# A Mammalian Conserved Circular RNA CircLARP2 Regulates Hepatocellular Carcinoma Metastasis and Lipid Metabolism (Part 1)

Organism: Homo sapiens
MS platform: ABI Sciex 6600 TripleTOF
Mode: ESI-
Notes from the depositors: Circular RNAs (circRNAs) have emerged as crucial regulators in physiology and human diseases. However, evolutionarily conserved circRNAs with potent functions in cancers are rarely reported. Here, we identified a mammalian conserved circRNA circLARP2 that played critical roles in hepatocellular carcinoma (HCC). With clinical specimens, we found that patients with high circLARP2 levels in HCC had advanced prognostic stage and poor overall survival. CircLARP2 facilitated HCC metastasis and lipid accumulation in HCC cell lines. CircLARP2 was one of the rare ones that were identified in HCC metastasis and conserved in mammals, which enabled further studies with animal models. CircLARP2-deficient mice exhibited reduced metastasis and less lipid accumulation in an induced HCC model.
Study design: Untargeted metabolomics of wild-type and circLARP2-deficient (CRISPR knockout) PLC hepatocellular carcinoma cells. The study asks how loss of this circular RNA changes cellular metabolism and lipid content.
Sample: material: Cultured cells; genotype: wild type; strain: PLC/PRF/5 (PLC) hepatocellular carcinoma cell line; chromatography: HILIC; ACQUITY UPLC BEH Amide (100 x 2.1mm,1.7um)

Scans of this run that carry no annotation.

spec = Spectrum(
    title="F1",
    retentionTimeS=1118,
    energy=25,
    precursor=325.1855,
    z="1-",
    mass=[140.951, 208.675, 232.490, 325.185],
    I=[1, 2, 1, 100]
)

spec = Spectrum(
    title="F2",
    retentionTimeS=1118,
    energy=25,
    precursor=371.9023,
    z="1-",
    mass=[125.506, 148.460, 198.192, 214.558, 235.926],
    I=[28, 30, 30, 52, 100]
)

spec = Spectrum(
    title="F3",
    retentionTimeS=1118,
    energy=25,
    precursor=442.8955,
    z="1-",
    mass=[102.956, 203.310, 214.941, 299.374],
    I=[100, 32, 57, 27]
)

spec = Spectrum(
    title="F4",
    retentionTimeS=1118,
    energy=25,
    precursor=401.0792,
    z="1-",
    mass=[112.985, 158.123, 180.956, 188.978, 197.045, 306.244, 331.110, 357.089],
    I=[100, 14, 12, 12, 13, 14, 27, 18]
)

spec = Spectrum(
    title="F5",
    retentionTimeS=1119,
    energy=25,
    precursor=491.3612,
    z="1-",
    mass=[112.600, 182.963],
    I=[100, 91]
)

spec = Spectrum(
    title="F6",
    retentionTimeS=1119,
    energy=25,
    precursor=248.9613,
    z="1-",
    mass=[112.985, 180.973],
    I=[100, 2]
)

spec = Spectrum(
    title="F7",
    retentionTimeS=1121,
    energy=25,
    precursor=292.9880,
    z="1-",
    mass=[83.020, 89.023, 157.011, 220.147, 221.155, 236.106],
    I=[7, 47, 53, 10, 67, 100]
)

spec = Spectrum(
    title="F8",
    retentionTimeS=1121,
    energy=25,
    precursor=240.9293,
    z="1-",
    mass=[104.953, 112.985, 173.118],
    I=[100, 9, 6]
)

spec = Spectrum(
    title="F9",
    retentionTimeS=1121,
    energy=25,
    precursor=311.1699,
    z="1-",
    mass=[81.002, 146.960, 152.862, 174.956, 242.944, 311.170],
    I=[1, 4, 1, 74, 3, 100]
)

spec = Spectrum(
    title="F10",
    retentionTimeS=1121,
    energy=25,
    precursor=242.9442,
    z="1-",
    mass=[146.961, 148.956, 174.956, 189.008],
    I=[26, 2, 100, 2]
)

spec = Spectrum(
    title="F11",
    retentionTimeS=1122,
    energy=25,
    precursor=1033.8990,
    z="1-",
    mass=[82.897, 113.841, 325.346, 521.627, 533.235, 994.997],
    I=[64, 100, 83, 87, 80, 84]
)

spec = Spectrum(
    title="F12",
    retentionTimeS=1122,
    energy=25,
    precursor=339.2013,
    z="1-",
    mass=[101.060, 110.871, 112.985, 203.938, 215.172, 215.193, 232.285, 233.759, 274.942, 339.201],
    I=[1, 1, 1, 3, 2, 3, 1, 1, 2, 100]
)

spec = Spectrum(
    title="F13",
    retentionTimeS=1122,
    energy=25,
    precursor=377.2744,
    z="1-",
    mass=[104.953, 112.985, 315.702, 328.674, 339.682],
    I=[100, 37, 28, 24, 27]
)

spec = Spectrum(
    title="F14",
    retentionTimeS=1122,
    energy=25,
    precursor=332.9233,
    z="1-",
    mass=[112.985, 180.972, 222.916, 265.150],
    I=[100, 11, 4, 26]
)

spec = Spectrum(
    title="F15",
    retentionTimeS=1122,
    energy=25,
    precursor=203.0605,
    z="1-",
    mass=[114.938, 115.920, 118.966, 157.000, 160.892, 161.013, 203.060],
    I=[28, 5, 8, 9, 26, 100, 35]
)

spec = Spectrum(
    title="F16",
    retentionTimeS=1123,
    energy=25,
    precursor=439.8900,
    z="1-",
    mass=[111.610, 112.985, 169.167, 215.373, 230.611, 235.927, 251.623],
    I=[21, 32, 19, 30, 25, 100, 23]
)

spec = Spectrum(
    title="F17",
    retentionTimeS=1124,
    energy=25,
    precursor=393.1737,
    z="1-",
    mass=[102.956, 189.007, 215.158, 274.049, 274.849, 325.186],
    I=[15, 16, 16, 10, 10, 100]
)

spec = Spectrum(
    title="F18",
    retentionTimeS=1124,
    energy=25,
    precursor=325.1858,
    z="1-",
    mass=[104.953, 143.857, 144.903, 189.008, 214.125, 216.201, 325.186],
    I=[3, 1, 2, 4, 1, 1, 100]
)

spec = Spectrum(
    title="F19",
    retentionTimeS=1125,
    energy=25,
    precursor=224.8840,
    mass=[89.023, 112.985, 113.060, 113.926, 123.902, 141.912, 156.895, 157.011, 157.051, 157.086, 163.888, 167.033, 192.891, 217.939],
    I=[90, 17, 8, 9, 32, 53, 25, 100, 20, 15, 13, 13, 13, 11]
)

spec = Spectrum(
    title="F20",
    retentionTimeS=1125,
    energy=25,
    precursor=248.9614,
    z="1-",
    mass=[112.985, 180.973],
    I=[100, 2]
)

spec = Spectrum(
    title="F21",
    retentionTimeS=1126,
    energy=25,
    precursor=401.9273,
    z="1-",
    mass=[90.989, 95.103, 98.986, 103.923, 129.975, 182.008, 295.959, 354.043],
    I=[13, 12, 12, 13, 100, 13, 13, 13]
)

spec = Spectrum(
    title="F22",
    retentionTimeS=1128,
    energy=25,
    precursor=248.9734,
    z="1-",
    mass=[112.985, 180.974, 248.974],
    I=[100, 2, 61]
)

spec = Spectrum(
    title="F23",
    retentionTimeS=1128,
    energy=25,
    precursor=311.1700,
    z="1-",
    mass=[89.038, 92.927, 146.961, 148.186, 174.956, 242.944, 242.992, 311.170],
    I=[1, 1, 5, 1, 61, 2, 1, 100]
)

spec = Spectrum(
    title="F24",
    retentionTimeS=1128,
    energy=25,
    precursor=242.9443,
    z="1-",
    mass=[122.894, 146.961, 148.956, 174.956, 189.008],
    I=[1, 27, 1, 100, 2]
)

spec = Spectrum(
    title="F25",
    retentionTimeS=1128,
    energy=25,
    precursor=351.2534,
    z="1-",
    mass=[80.900, 102.956, 146.964, 146.983, 156.083, 157.012, 200.829, 201.804, 215.840, 221.156, 236.106, 283.265, 293.177, 351.253],
    I=[5, 9, 6, 23, 5, 6, 6, 5, 9, 7, 11, 100, 7, 41]
)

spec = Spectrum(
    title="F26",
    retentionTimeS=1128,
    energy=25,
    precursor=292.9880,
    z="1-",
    mass=[89.024, 135.877, 156.895, 157.012, 220.146, 221.155, 236.106],
    I=[51, 7, 9, 69, 13, 80, 100]
)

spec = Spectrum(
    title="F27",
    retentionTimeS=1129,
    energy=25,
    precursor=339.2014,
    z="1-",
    mass=[112.984, 159.082, 193.050, 203.937, 216.093, 339.201],
    I=[1, 1, 1, 2, 2, 100]
)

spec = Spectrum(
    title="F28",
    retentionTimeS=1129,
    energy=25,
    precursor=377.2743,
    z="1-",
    mass=[104.953, 112.985, 129.861, 197.189, 216.838],
    I=[100, 38, 22, 23, 36]
)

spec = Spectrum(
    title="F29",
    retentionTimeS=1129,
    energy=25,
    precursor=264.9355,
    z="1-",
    mass=[96.959, 112.985, 188.769, 215.721],
    I=[10, 100, 5, 9]
)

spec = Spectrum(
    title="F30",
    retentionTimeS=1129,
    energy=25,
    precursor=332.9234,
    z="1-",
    mass=[112.985, 180.973, 225.913, 265.148, 305.100],
    I=[100, 6, 4, 21, 4]
)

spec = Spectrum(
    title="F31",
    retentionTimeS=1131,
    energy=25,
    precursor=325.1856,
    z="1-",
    mass=[104.953, 110.026, 144.904, 148.183, 189.009, 216.213, 325.186],
    I=[2, 1, 1, 1, 2, 2, 100]
)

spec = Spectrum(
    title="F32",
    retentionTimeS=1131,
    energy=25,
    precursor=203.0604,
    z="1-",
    mass=[114.938, 115.920, 118.966, 158.928, 158.997, 160.893, 161.013, 161.894, 203.060],
    I=[31, 7, 9, 6, 5, 29, 100, 5, 25]
)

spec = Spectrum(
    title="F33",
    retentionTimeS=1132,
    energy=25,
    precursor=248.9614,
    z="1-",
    mass=[112.985, 180.972],
    I=[100, 2]
)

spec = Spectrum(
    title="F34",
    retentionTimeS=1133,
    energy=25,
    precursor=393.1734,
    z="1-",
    mass=[129.977, 144.903, 163.057, 189.008, 316.869, 325.184],
    I=[22, 18, 20, 20, 19, 100]
)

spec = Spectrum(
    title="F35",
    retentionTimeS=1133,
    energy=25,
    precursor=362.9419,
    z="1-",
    mass=[78.914, 112.672, 158.978, 226.966],
    I=[25, 25, 100, 33]
)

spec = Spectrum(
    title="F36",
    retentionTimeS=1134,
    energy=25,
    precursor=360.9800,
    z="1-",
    mass=[89.024, 112.985, 157.011, 221.155, 236.106, 293.178],
    I=[38, 19, 100, 54, 96, 69]
)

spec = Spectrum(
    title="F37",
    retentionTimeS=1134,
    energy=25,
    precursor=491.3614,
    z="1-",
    mass=[127.860, 127.995, 132.843, 137.171, 168.058, 217.253, 256.780, 301.896, 485.387],
    I=[66, 57, 66, 69, 63, 100, 72, 56, 72]
)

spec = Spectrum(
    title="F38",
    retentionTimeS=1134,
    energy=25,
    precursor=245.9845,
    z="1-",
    mass=[84.422, 91.220, 99.925, 113.676, 134.623, 158.230, 201.993, 217.867],
    I=[48, 50, 100, 49, 61, 49, 52, 59]
)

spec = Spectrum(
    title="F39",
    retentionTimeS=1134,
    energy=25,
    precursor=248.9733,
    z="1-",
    mass=[112.985, 180.973, 248.974],
    I=[100, 2, 63]
)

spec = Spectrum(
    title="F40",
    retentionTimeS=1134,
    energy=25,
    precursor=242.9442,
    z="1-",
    mass=[146.961, 174.956, 189.008, 216.033],
    I=[26, 100, 2, 2]
)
